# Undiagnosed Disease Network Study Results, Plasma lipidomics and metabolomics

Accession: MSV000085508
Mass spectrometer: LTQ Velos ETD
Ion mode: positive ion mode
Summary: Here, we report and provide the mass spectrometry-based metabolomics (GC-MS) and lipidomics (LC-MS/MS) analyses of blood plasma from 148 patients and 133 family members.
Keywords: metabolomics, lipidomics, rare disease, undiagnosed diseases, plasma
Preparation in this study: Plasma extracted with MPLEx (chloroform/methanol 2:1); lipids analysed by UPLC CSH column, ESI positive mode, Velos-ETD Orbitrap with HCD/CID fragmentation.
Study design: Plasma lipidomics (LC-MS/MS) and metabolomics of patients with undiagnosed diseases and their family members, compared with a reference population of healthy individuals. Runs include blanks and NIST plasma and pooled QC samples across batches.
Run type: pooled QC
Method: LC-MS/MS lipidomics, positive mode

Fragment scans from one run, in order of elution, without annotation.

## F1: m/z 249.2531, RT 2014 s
strong (>30%): 132.0997
medium (5-30%): 118.0923 231.1263
weak (<5%): 189.0363

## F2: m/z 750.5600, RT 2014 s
strong (>30%): 102.8876 108.9480 149.1310 159.9471 269.2515 283.2651 541.3358 689.5307 690.5079 732.7651

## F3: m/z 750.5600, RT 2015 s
strong (>30%): 690.5261 692.3209 732.1872 732.8683
medium (5-30%): 618.3782 665.3820 676.2596 689.7248 714.4736 733.6081

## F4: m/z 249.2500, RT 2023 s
strong (>30%): 132.1155
medium (5-30%): 118.1248 231.1923
weak (<5%): 189.1812

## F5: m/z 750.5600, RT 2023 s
strong (>30%): 102.1266 283.2622 319.7144 649.8122 689.5230 732.7569
medium (5-30%): 109.0705 498.0967 573.7574 690.5499

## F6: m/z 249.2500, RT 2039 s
strong (>30%): 132.1034
medium (5-30%): 118.1249 231.1459
weak (<5%): 189.1838
